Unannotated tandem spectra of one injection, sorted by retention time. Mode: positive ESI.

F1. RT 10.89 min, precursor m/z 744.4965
strong (>30%): 744.500
medium (5-30%): 725.834 742.852 725.496 742.524 730.819 726.164 87.044 731.158 90.975 150.130 741.473 430.923 742.472

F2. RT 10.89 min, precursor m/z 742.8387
strong (>30%): 725.842 742.841 87.045 725.497 739.481 730.812 731.145 740.491 316.210 150.123 374.950 545.369 175.957 216.921

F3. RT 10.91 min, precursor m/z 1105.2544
strong (>30%): 1105.250
medium (5-30%): 1102.760 226.953 158.963 284.011 1102.702 1075.727 306.959 934.084 310.842 869.978 1077.244 752.773 1102.229

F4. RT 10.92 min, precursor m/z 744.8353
strong (>30%): 744.833
medium (5-30%): 725.488 742.850 742.507 725.829 150.129 743.181 731.154 726.169 226.952 229.141 726.494 515.341 365.110

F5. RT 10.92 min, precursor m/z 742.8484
strong (>30%): 87.045 226.952 742.845 725.491 738.531
medium (5-30%): 647.402 711.468 242.927 741.247 740.181 495.344 603.410 740.130 150.130

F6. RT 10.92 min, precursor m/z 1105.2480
strong (>30%): 1105.241 226.952
medium (5-30%): 1102.293 1102.756 1076.738 240.972 1081.763 822.786 1077.274 359.137 449.184 1083.248 568.836 354.901

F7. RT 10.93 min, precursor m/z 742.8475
strong (>30%): 742.847 226.954 739.016 740.503 725.493 430.908 87.046 725.829
medium (5-30%): 730.825 740.160 232.897 288.920 615.562 392.932

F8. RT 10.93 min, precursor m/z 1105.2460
strong (>30%): 1105.252 226.953
medium (5-30%): 1103.267 288.921 87.040 270.992 430.900 974.863 1082.249 1102.758 379.330 362.927 216.921 770.863

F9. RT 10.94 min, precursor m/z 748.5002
strong (>30%): 744.833 745.167 725.499 744.510 725.834
medium (5-30%): 226.951 726.156 745.835 726.500 748.499 745.510 724.811 746.851 158.966

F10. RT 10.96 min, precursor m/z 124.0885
strong (>30%): 124.087
weak (<5%): 83.061 107.060 82.065 105.956 122.095

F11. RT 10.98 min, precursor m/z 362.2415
strong (>30%): 362.242 226.951
medium (5-30%): 158.964 90.976
weak (<5%): 243.097 360.365 163.071 291.942 166.921 227.130 281.151 300.353 235.916 174.997

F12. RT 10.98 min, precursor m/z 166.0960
strong (>30%): 166.098 124.087
medium (5-30%): 125.085 84.961 148.094
weak (<5%): 135.104 143.984 126.098 83.060 84.041 151.096 80.945

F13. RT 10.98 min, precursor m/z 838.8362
strong (>30%): 226.949 430.911
medium (5-30%): 702.875 634.871 362.929 158.965 90.977 173.080 216.921 227.953 567.896 615.577 609.821 835.566

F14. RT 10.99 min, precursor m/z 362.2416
strong (>30%): 362.240 226.951
medium (5-30%): 90.977 158.963
weak (<5%): 228.971 333.380 108.984 360.270 360.359 85.032 150.010 203.052 158.933 227.959

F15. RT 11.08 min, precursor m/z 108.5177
strong (>30%): 87.005 96.009
medium (5-30%): 86.005 98.012 95.010 88.988 97.952 99.947

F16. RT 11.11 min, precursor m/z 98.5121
strong (>30%): 96.010 87.005 97.010
medium (5-30%): 90.949 86.008 95.013 88.002 77.999
weak (<5%): 80.972 88.954

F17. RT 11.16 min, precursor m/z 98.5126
strong (>30%): 96.010 87.004
medium (5-30%): 97.009 90.947 88.003 86.007
weak (<5%): 87.041 95.015 88.951

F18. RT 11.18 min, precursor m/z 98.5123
strong (>30%): 96.009 87.005
medium (5-30%): 97.010 90.948 88.004 86.006
weak (<5%): 74.903 89.959 78.000 86.984 95.007 74.954

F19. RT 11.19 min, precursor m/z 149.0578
strong (>30%): 149.061 135.104 105.033
medium (5-30%): 126.970 140.950 131.951 108.965 106.036 134.102 144.983 141.095 125.937 87.042 98.999

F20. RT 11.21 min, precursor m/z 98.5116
strong (>30%): 87.005 96.010
medium (5-30%): 97.010 88.005 90.946
weak (<5%): 77.998 74.950 88.952 89.963 95.015 96.082

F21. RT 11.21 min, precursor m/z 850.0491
strong (>30%): 808.001
medium (5-30%): 850.039 808.999 675.989
weak (<5%): 631.890 808.327 245.927 431.955 247.938 740.964 695.991 675.944 320.907 677.967

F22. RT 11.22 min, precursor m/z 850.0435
strong (>30%): 808.005
medium (5-30%): 809.005 850.047 675.979 543.960 807.903 431.945 299.925
weak (<5%): 471.955 694.018 563.961 175.991 183.955 349.977

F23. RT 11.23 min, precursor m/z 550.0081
strong (>30%): 526.993
medium (5-30%): 527.490 133.970 527.994 115.960 538.003 538.501 247.935 151.983 175.985 525.996
weak (<5%): 319.931 470.995 536.997

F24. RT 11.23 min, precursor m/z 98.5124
strong (>30%): 96.010 87.004
medium (5-30%): 90.948 97.009 95.012
weak (<5%): 88.005 78.001

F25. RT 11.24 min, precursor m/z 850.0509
strong (>30%): 808.001
medium (5-30%): 809.009 850.049 675.980 563.983 245.938 810.009
weak (<5%): 655.982 307.992 776.481 784.660 544.956 229.932 651.308

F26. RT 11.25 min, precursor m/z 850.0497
strong (>30%): 808.001 850.047
medium (5-30%): 675.983 809.000 543.969 563.972 245.939 319.932 288.005 808.101
weak (<5%): 755.615 245.260 807.685 438.044

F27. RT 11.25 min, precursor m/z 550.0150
strong (>30%): 526.993 527.497
medium (5-30%): 133.970 115.960 527.992 247.930 538.498 411.943 528.985 321.927 245.925
weak (<5%): 319.931 526.004 337.097

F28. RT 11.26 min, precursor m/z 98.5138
strong (>30%): 87.004 96.009
medium (5-30%): 97.008 90.947 86.009 77.999 88.005
weak (<5%): 89.942 88.023 89.964

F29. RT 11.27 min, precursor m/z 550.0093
strong (>30%): 526.994
medium (5-30%): 527.488 133.971 115.959 525.990 247.932 184.951 246.922 538.496 151.979 527.993 166.939
weak (<5%): 339.945 229.923

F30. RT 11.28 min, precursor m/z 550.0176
strong (>30%): 526.992 527.494
medium (5-30%): 133.968 115.958 527.989 538.497 247.930 470.987 151.979 537.000
weak (<5%): 537.499 234.962 515.486 526.004

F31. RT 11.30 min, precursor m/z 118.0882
strong (>30%): 118.088
medium (5-30%): 113.961 96.011 112.951 104.941 87.057
weak (<5%): 94.947 75.946 93.943

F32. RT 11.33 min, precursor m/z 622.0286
strong (>30%): 622.030
medium (5-30%): 247.934 420.690 408.184 413.950 573.756 105.032 619.304 134.950 429.680 576.814 497.255 538.043 445.344

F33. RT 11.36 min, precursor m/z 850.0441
strong (>30%): 808.004
medium (5-30%): 850.048 809.010 675.984 245.941 319.935 563.969
weak (<5%): 543.974 807.897 655.986 676.986 693.999 808.476 320.116

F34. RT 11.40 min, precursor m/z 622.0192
strong (>30%): 540.008 536.332 337.105 413.978 587.779 583.797 431.255 185.950 427.321 478.013 82.026 516.720 268.990 459.746

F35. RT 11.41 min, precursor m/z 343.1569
strong (>30%): 163.074
medium (5-30%): 164.078 105.035 308.383 221.122 283.886 295.853 299.375 304.372 310.864
weak (<5%): 165.082 124.969 162.981 208.860

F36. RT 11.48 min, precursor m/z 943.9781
strong (>30%): 943.991
medium (5-30%): 337.118 412.804 643.074 759.709 595.680 853.389 364.377 780.140 454.209 558.775 812.587 858.737 864.949

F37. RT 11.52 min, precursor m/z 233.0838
strong (>30%): 211.942 193.931 215.019 210.935 207.047 105.030 170.910 221.154 197.116
medium (5-30%): 212.048 209.258 174.148 227.972 77.033

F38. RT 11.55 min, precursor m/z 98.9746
strong (>30%): 87.005 96.011 97.010
medium (5-30%): 97.029 90.951 77.997 88.006 95.994

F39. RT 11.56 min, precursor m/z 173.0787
strong (>30%): 173.078 150.015
medium (5-30%): 132.003 168.022 149.945 130.118 140.039 122.020 160.989 130.972 152.977 155.978 105.032 154.960

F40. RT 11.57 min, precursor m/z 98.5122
strong (>30%): 87.004 96.010
medium (5-30%): 90.949 88.007 97.008 92.949
weak (<5%): 88.950

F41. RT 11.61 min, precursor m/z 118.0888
strong (>30%): 118.087
medium (5-30%): 102.958 76.939 89.079 76.956 85.888 113.962

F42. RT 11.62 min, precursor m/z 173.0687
strong (>30%): 150.014
medium (5-30%): 132.009 148.977 149.938 130.061 107.972 167.948 131.967 92.969 130.963 154.942 155.108 131.036 122.024

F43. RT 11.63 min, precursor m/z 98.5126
strong (>30%): 96.009 87.004
medium (5-30%): 90.947 97.007 86.986 77.998 80.974 95.969

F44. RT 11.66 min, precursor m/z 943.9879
strong (>30%): 943.992
medium (5-30%): 765.678 113.034 376.034 739.808 518.329 610.602 677.245 808.734 880.398 143.055 892.893 572.759 758.653

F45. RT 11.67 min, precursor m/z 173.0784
strong (>30%): 173.077
medium (5-30%): 150.012 144.001 98.979 162.039 151.953 95.052 132.003 147.993
weak (<5%): 131.930 120.982 136.931 167.946 148.977

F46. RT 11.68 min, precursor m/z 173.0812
strong (>30%): 150.016
medium (5-30%): 132.002 130.062 133.987 155.144 170.048 154.095 131.925 122.019 149.934 131.988 132.956 156.069 155.965

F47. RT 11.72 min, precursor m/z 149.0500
strong (>30%): 105.033
medium (5-30%): 140.951 121.965 122.021 135.080 135.103 130.054 97.989 135.135 136.968 107.043 109.953 85.063 111.085

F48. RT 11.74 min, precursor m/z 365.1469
strong (>30%): 293.883 163.075 228.884 333.126 347.387 169.192 268.897 324.161 167.038 208.953 325.138 209.113 217.952 318.851

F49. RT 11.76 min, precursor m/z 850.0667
strong (>30%): 808.004
medium (5-30%): 809.001 543.962 245.939 675.975 319.937
weak (<5%): 563.965 695.988 451.960 175.986 431.950 246.922 655.980 807.876

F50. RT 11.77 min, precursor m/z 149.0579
strong (>30%): 149.059
medium (5-30%): 105.034
weak (<5%): 106.034 122.020 144.977 103.042 95.055 129.015 99.001 128.003 134.095 140.953 126.972 135.099

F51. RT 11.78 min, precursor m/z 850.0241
strong (>30%): 808.000
medium (5-30%): 809.002 675.970 245.936 431.946 212.914
weak (<5%): 563.970 655.972 299.927 315.956 635.956 451.952 810.036 543.950

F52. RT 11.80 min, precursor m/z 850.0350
strong (>30%): 808.001
medium (5-30%): 809.001 675.980 543.969
weak (<5%): 563.983 248.914 245.933 429.952 175.992 655.972 175.969 246.927 411.944 340.926

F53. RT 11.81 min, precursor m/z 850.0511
strong (>30%): 807.999
medium (5-30%): 809.007 675.976 523.949
weak (<5%): 563.973 254.973 655.979 462.008 431.958 693.988 319.932 583.985 227.923 245.930

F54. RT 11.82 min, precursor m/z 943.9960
strong (>30%): 943.997
medium (5-30%): 682.739 362.749 842.053 405.022 545.977 759.344 762.511 844.699 825.140 441.729 845.678 201.101 350.782

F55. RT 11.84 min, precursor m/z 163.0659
strong (>30%): 105.032 84.963 102.966 111.080 102.090 117.962 134.954 117.980

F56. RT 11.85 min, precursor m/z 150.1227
strong (>30%): 135.105 105.031 141.020 105.961 139.018
medium (5-30%): 127.962 107.036 122.030 99.001 140.951 122.019 124.076 106.034 89.057

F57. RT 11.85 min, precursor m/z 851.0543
strong (>30%): 808.000
medium (5-30%): 809.003 675.983 851.049 563.960 245.936 212.914
weak (<5%): 248.923 175.987 543.968 807.917 328.955 715.205 454.866

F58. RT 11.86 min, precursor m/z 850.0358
strong (>30%): 808.000
medium (5-30%): 809.006 675.988 563.959 523.968
weak (<5%): 693.989 807.890 319.933 247.935 695.998 246.921 232.917 431.956 237.967

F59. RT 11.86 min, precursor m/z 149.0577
strong (>30%): 149.059
medium (5-30%): 105.033
weak (<5%): 99.007 135.106 130.009 132.003

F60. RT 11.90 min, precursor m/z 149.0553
strong (>30%): 105.034
medium (5-30%): 122.022 137.036 135.102 104.001 105.007 78.998 107.051 121.022 126.995 106.929 133.990

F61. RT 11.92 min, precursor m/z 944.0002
strong (>30%): 943.999
medium (5-30%): 858.288 105.037 810.253 770.230 807.828 768.871 405.017 712.928 399.849 750.752 402.928
weak (<5%): 404.491 588.840

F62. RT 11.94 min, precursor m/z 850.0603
strong (>30%): 808.001
medium (5-30%): 809.013 675.981 543.952
weak (<5%): 563.972 807.888 676.991 319.934 245.933 299.928 807.816 411.943 694.007 431.954

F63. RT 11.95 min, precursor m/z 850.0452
strong (>30%): 808.002 850.048
medium (5-30%): 809.004 675.978 245.936 543.959 810.009 563.964
weak (<5%): 248.917 695.984 299.926 175.985 411.952 212.912

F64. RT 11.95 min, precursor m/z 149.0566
strong (>30%): 149.059
medium (5-30%): 105.033
weak (<5%): 121.037 130.088 95.051 121.024 77.042 113.960 128.031

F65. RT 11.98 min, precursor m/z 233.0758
strong (>30%): 233.074
medium (5-30%): 209.066 211.939 188.923 200.257 218.075 215.025 210.957 198.159 229.932 163.073 209.944 174.051 187.925

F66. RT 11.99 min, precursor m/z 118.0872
strong (>30%): 118.086
medium (5-30%): 103.017 104.958 103.959 104.937

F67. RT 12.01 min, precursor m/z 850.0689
strong (>30%): 808.003
medium (5-30%): 809.005 675.982 543.960 245.940
weak (<5%): 451.957 368.980 807.848 810.008 212.916 381.198 452.953 462.016 676.981

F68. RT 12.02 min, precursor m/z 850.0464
strong (>30%): 808.004 850.054
medium (5-30%): 675.987 809.005 563.959
weak (<5%): 254.972 431.954 655.971 695.986 810.002 175.990 411.943 227.013 451.952

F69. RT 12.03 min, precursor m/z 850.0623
strong (>30%): 808.000
medium (5-30%): 808.999 675.977 451.957
weak (<5%): 543.964 245.935 299.928 808.912 319.935 807.897 249.894 808.313 175.989 693.986

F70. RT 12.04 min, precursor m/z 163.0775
strong (>30%): 163.075 105.034
medium (5-30%): 106.039 80.947 96.038 134.042 149.986 119.043 130.029 116.968 117.976 118.966

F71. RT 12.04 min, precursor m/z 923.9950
strong (>30%): 922.009
medium (5-30%): 789.989 677.976
weak (<5%): 247.932 565.962 321.929 453.951 790.990 433.943 245.936 319.933 545.956 678.977 250.911

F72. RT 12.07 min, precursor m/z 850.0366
strong (>30%): 808.001
medium (5-30%): 850.046 809.005 675.987
weak (<5%): 451.958 328.963 543.954 431.941 676.981 319.939 153.985 847.959 175.989 245.933

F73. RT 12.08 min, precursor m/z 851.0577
strong (>30%): 808.002
medium (5-30%): 809.004 851.052 675.980 523.958
weak (<5%): 359.941 175.988 543.960 807.835 245.931 248.922 563.971 809.998 337.109

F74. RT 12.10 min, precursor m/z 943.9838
strong (>30%): 746.637 442.338 483.477 922.017 339.117 575.912 573.241 883.179 546.710 564.857 288.004 458.137 691.675 893.278

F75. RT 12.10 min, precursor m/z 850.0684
strong (>30%): 808.004
medium (5-30%): 675.982 809.002 655.974
weak (<5%): 317.934 175.985 543.952 246.922 319.934 340.915 563.978 157.088 523.948 693.995

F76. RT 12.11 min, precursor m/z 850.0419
strong (>30%): 808.004
medium (5-30%): 850.050 808.992 675.977 807.940
weak (<5%): 693.995 175.988 246.921 431.943 695.998 295.328 337.104 654.543 675.924

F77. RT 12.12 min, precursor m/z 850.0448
strong (>30%): 807.997 850.048
medium (5-30%): 809.006 675.974
weak (<5%): 451.952 246.927 299.925 523.957 810.010 747.651 248.917 807.883 243.940 564.011

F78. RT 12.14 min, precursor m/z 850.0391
strong (>30%): 808.001 850.049
medium (5-30%): 809.000 675.980 563.967 319.936
weak (<5%): 184.966 248.912 543.954 655.991 247.926 250.907 574.439 246.920

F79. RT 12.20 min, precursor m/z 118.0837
strong (>30%): 118.087
medium (5-30%): 85.941

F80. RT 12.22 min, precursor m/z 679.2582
strong (>30%): 365.139 337.102
medium (5-30%): 366.137 597.945 133.841 215.015 338.086 339.116 255.086 641.384 289.092 366.073 235.245 244.926

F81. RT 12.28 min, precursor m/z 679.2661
strong (>30%): 365.138 337.106
medium (5-30%): 366.144 367.141 597.953 328.968 383.816 541.468
weak (<5%): 363.176 254.869 624.165 370.124 467.931 663.127

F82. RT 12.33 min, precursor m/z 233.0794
strong (>30%): 233.078
medium (5-30%): 209.066 209.037 95.045 209.953 153.091 169.016 213.925 105.028 215.021 147.081 188.914 227.965 193.927

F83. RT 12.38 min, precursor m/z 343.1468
strong (>30%): 163.075
medium (5-30%): 105.034 164.080 327.848
weak (<5%): 170.999 240.927 326.978 247.088 188.967 195.177 315.097 254.251 317.869 281.263

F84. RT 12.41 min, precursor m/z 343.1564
strong (>30%): 163.075
medium (5-30%): 105.033 164.078 170.030 304.364
weak (<5%): 255.876 165.079 210.980 319.899 283.109 288.111 336.857 148.983 341.267

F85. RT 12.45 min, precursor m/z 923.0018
strong (>30%): 923.012 789.990 677.977
medium (5-30%): 565.962 247.932 321.929 453.950 790.996 245.937 250.913 433.944 678.983 657.976 319.937

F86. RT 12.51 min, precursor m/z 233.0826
strong (>30%): 210.936 218.066
medium (5-30%): 164.979 209.969 197.017 188.934 206.002 207.031 209.946 105.030 140.986 190.985 193.930

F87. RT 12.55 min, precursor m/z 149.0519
strong (>30%): 105.034
medium (5-30%): 114.032 93.043 95.053 84.956 122.020

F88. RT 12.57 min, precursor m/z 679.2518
strong (>30%): 365.137 337.104
medium (5-30%): 366.132 338.112 598.954 422.960 396.949 398.838 652.657 367.141 584.790 257.012 358.842 555.918

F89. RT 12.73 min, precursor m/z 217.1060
strong (>30%): 217.106
medium (5-30%): 215.025 178.994 105.035 177.013 195.049 197.011 195.216 157.091 181.092 194.942 214.148 173.080 181.112

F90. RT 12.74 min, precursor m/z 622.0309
strong (>30%): 622.026
medium (5-30%): 452.938 393.965 454.797 398.406 561.059 267.943 337.106 245.937 568.792 302.052 596.495 308.946 343.910

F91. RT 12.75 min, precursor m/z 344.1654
strong (>30%): 163.075
medium (5-30%): 105.034 164.078 163.048
weak (<5%): 267.914 323.197 297.046 215.025 242.997 195.096 321.044 332.207 106.034 213.021

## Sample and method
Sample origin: Homo sapiens
Acquired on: maXis
Material: feces
Dataset: Danone fermentation study
Repository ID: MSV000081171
